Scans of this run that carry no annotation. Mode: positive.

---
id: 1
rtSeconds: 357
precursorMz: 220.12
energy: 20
masses: [220.12,90.06,72.05]
heights: [225,999,194]

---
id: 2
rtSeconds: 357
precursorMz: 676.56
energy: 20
masses: [676.56,663.46,185.08,184.08]
heights: [194,73,87,999]

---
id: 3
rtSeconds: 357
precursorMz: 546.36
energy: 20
masses: [546.36,544.35,528.35,527.34,526.34,185.08,184.08,105.12,104.11,86.10]
heights: [415,999,20,16,42,42,655,23,558,35]

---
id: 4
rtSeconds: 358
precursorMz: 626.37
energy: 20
masses: [450.33,432.32,414.31,399.34]
heights: [982,999,966,371]

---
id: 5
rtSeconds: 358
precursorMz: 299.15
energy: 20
masses: [299.15,255.12]
heights: [999,403]

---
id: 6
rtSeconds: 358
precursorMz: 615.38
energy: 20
masses: [403.33,385.32]
heights: [535,999]

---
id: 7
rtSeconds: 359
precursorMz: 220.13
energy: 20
masses: [220.12,202.12,124.08,116.04,103.08,98.03,90.06,85.07,72.05]
heights: [175,237,126,185,122,192,999,110,316]

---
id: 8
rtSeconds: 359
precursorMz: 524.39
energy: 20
masses: [524.38,522.36,521.35,506.37,504.35,185.08,184.08,105.11,104.11,86.10]
heights: [743,593,39,37,31,70,999,49,768,38]

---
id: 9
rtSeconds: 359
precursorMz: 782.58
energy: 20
masses: [782.58,780.57,496.35,185.08,184.08,89.06]
heights: [935,115,52,50,999,44]

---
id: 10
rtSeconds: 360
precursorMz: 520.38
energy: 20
masses: [520.35,518.33,504.35,502.34,258.12,185.08,184.08,105.11,104.11,86.10]
heights: [669,18,19,39,20,52,999,33,684,31]

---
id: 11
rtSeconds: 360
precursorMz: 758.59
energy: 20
masses: [758.58,756.56,185.08,184.08,89.06]
heights: [999,52,41,709,17]

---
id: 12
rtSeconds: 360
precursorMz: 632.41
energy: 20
masses: [615.38,579.36,520.35,403.33,386.32,385.32]
heights: [433,308,264,637,272,999]

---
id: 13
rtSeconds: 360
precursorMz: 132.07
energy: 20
masses: [86.06,73.07]
heights: [745,999]

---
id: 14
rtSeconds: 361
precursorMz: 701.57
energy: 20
masses: [701.57,699.45,185.08,184.08,89.06]
heights: [157,25,50,999,16]

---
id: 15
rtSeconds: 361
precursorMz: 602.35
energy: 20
masses: [373.28,355.27]
heights: [999,766]

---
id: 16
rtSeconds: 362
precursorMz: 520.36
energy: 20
masses: [520.35,518.33,504.35,502.34,258.12,185.08,184.08,105.12,104.11,86.10]
heights: [672,17,18,39,21,46,999,33,693,27]

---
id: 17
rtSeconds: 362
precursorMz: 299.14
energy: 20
masses: [299.15,255.12]
heights: [999,247]

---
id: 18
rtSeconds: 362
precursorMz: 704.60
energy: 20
masses: [704.59,702.57,701.57,185.08,184.08,89.06]
heights: [197,46,25,49,999,21]

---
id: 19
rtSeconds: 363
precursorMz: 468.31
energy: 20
masses: [468.32,466.34,450.31,285.25,185.08,184.08,105.12,104.11,86.10]
heights: [999,26,78,30,50,682,32,458,55]

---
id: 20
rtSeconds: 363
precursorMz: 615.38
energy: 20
masses: [403.33,386.32,385.32,204.09,186.08]
heights: [648,359,999,588,395]

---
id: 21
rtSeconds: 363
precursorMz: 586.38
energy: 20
masses: [586.37,586.28,375.30,373.28,358.29,357.29,355.27]
heights: [137,94,95,132,323,999,127]

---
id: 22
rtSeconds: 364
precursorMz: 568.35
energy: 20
masses: [568.35,184.08,104.11]
heights: [999,668,578]

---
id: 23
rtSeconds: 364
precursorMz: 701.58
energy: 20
masses: [701.57,185.08,184.08]
heights: [128,47,999]

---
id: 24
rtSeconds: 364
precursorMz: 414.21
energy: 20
masses: [300.15,299.15]
heights: [245,999]

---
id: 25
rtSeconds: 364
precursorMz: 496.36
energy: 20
masses: [496.35,494.33,478.34,313.28,258.12,185.08,184.08,105.12,104.11,86.10]
heights: [866,28,46,14,18,51,999,33,602,35]

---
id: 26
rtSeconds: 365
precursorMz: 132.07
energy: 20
masses: [86.06,73.07,72.05]
heights: [212,999,199]

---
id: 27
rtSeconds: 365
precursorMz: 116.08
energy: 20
masses: [116.08,98.06,70.07]
heights: [999,595,246]

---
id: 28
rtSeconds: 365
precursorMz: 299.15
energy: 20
masses: [299.15,255.12]
heights: [999,426]

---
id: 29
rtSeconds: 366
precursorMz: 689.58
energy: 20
masses: [689.57,184.08]
heights: [640,999]

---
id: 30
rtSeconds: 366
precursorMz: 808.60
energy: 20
masses: [808.59,806.58,185.08,184.08,89.07]
heights: [570,624,98,999,90]

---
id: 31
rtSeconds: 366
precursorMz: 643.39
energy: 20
masses: [643.39,628.37,627.37,626.36,451.34,450.33,434.33,433.32,432.32,414.31]
heights: [208,54,170,389,192,827,56,244,999,71]

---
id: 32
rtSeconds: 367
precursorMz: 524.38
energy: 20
masses: [524.38,522.36,521.35,506.37,504.35,185.08,184.08,105.12,104.11,86.10]
heights: [778,638,41,35,36,71,999,46,746,37]

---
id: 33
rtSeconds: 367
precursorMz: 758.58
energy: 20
masses: [758.58,756.56,185.08,184.08,89.06]
heights: [999,55,44,780,13]

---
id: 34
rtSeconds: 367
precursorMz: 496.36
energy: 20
masses: [496.35,494.33,478.34,313.28,258.12,185.08,184.08,105.11,104.11,86.10]
heights: [898,32,52,16,17,52,999,33,611,32]

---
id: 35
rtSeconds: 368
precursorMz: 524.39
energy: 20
masses: [524.38,522.36,521.35,506.37,504.36,185.08,184.08,105.11,104.11,86.10]
heights: [793,612,36,34,30,76,999,51,767,28]

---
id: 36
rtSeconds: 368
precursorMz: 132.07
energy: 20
masses: [90.06,86.06,73.07,72.05]
heights: [460,259,999,728]

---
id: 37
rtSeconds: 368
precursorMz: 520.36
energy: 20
masses: [520.35,518.33,504.35,502.34,258.12,185.08,184.08,105.12,104.11,86.10]
heights: [716,15,20,38,19,47,999,28,710,32]

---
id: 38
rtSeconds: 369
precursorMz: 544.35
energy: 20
masses: [544.35,542.33,528.35,527.34,526.34,185.08,184.08,104.11,86.10]
heights: [999,73,26,18,47,31,597,516,21]

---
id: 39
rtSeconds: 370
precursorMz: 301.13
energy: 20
masses: [299.14,255.12]
heights: [867,999]

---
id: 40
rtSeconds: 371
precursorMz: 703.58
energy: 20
masses: [703.58,701.57,185.08,184.08]
heights: [414,96,64,999]

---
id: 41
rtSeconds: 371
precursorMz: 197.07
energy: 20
masses: [197.07,140.05]
heights: [999,869]

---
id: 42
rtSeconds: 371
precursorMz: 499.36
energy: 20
masses: [499.36,497.35,496.35,479.34,186.08,185.08,184.08,105.12,104.11,86.10]
heights: [32,999,381,57,30,189,863,134,706,51]

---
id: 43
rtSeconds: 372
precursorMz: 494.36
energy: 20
masses: [494.33,479.34,478.34,313.28,258.12,185.08,184.08,105.11,104.11,86.10]
heights: [41,13,60,15,16,43,999,28,630,35]

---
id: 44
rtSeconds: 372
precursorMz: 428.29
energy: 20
masses: [393.25,313.28,155.02]
heights: [978,999,315]

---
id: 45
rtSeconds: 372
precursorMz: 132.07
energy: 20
masses: [90.06,73.07,72.05]
heights: [761,999,881]

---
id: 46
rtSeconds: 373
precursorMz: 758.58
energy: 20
masses: [758.58,756.57,185.08,184.08]
heights: [999,44,60,845]

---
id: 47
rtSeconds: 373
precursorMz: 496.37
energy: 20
masses: [496.35,494.33,478.34,313.28,258.12,185.08,184.08,105.12,104.11,86.10]
heights: [903,31,57,17,16,55,999,34,635,35]

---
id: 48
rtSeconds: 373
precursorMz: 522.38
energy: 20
masses: [522.36,520.35,504.35,502.34,258.12,185.08,184.08,105.12,104.11,86.10]
heights: [364,495,20,25,21,51,999,33,698,27]

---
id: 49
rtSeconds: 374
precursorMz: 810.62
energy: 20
masses: [810.61,810.52,808.59,807.58,496.35,184.08]
heights: [761,134,641,143,143,999]

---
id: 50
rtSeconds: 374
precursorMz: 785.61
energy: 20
masses: [785.60,783.58,782.58,185.08,184.08]
heights: [345,380,260,70,999]

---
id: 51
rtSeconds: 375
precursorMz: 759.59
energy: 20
masses: [759.58,757.57,756.56,186.09,185.08,184.08]
heights: [546,29,16,18,56,999]

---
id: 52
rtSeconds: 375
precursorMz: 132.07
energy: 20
masses: [90.06,73.07,72.05]
heights: [357,999,645]

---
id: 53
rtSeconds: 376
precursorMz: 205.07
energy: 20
masses: [102.04,85.01]
heights: [999,953]

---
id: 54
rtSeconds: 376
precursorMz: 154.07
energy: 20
masses: [112.05]
heights: [999]

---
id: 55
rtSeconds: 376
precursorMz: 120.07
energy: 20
masses: [120.07]
heights: [999]

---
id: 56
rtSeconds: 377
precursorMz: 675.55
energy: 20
masses: [675.55,185.08,184.08]
heights: [427,82,999]

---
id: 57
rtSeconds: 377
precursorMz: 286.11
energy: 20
masses: [154.07,112.06]
heights: [999,700]

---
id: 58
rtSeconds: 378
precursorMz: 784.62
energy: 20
masses: [784.59,782.58,185.08,184.08]
heights: [593,591,65,999]

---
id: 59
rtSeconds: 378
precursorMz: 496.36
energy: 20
masses: [496.35,494.33,479.34,478.34,313.28,185.08,184.08,105.11,104.11,86.10]
heights: [999,31,16,56,21,53,999,41,678,38]

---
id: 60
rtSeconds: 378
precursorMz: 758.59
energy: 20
masses: [758.58,756.57,185.08,184.08]
heights: [999,44,38,719]

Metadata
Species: Homo sapiens
Acquired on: Bruker Impact II QqTOF
Sample: material: serum; method: HILIC; SeQuant ZIC-pHILIC Column; Bruker Impact II QqTOF; clinical group: compensated NAFLD-related cirrhosis; chromatography: HILIC; SeQuant ZIC-pHILIC Column
Project: Cirrhosis-related metabolomics study
